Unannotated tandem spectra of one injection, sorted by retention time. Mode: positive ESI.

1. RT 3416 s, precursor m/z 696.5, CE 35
m/z=311.4; intensity=7
m/z=363.3; intensity=4
m/z=365.2; intensity=5
m/z=413.4; intensity=6
m/z=443.1; intensity=5
m/z=467.4; intensity=6
m/z=525.5; intensity=8
m/z=539.5; intensity=3
m/z=575.5; intensity=10
m/z=576.5; intensity=27
m/z=597.5; intensity=60
m/z=598.5; intensity=100
m/z=632.9; intensity=4
m/z=637.1; intensity=16
m/z=638.3; intensity=4
m/z=650.1; intensity=7
m/z=677.5; intensity=60
m/z=678.6; intensity=52

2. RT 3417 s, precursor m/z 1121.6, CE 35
m/z=509.3; intensity=4
m/z=843.5; intensity=100
m/z=844.5; intensity=38
m/z=845.6; intensity=6

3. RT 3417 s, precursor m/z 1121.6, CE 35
m/z=509.3; intensity=3
m/z=843.5; intensity=100
m/z=844.5; intensity=48

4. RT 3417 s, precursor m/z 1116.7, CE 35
m/z=403.0; intensity=2
m/z=599.4; intensity=2
m/z=877.6; intensity=2
m/z=900.6; intensity=3
m/z=926.2; intensity=2
m/z=934.1; intensity=3
m/z=951.2; intensity=4
m/z=968.5; intensity=7
m/z=980.5; intensity=20
m/z=1039.6; intensity=5
m/z=1047.7; intensity=22
m/z=1048.5; intensity=100
m/z=1050.8; intensity=2
m/z=1056.0; intensity=3
m/z=1070.2; intensity=18
m/z=1081.6; intensity=3
m/z=1082.6; intensity=4
m/z=1097.7; intensity=3

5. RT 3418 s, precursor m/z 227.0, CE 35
m/z=91.0; intensity=9
m/z=155.0; intensity=7
m/z=159.0; intensity=100
m/z=185.3; intensity=3
m/z=186.0; intensity=12
m/z=206.0; intensity=21
m/z=208.2; intensity=5
m/z=209.2; intensity=11
m/z=214.6; intensity=4
m/z=215.2; intensity=3
m/z=217.5; intensity=2

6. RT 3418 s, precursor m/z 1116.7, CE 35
m/z=430.6; intensity=19
m/z=511.5; intensity=20
m/z=521.5; intensity=16
m/z=602.3; intensity=11
m/z=613.3; intensity=23
m/z=759.4; intensity=16
m/z=809.7; intensity=19
m/z=927.9; intensity=13
m/z=967.6; intensity=13
m/z=969.0; intensity=19
m/z=972.5; intensity=21
m/z=977.2; intensity=17
m/z=1016.4; intensity=11
m/z=1032.4; intensity=17
m/z=1048.9; intensity=57
m/z=1049.5; intensity=52
m/z=1071.1; intensity=100
m/z=1099.1; intensity=23

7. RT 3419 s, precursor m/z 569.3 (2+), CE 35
m/z=263.3; intensity=3
m/z=430.5; intensity=100
m/z=431.3; intensity=9

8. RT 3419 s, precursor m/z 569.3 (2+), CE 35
m/z=263.2; intensity=2
m/z=430.4; intensity=100
m/z=431.4; intensity=3

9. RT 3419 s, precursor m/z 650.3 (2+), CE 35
m/z=344.4; intensity=4
m/z=430.3; intensity=3
m/z=511.4; intensity=100

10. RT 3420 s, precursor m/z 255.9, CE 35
m/z=215.0; intensity=100
m/z=232.9; intensity=5

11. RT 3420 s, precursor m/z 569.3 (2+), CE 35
m/z=263.3; intensity=2
m/z=430.5; intensity=100
m/z=431.4; intensity=9

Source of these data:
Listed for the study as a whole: Medicago truncatula, blank sample
MS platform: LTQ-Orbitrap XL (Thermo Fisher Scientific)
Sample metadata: cultivar: Jemalong A17; treatment: Unlabeled; tissue: shoot; organism: Medicago truncatula
Study: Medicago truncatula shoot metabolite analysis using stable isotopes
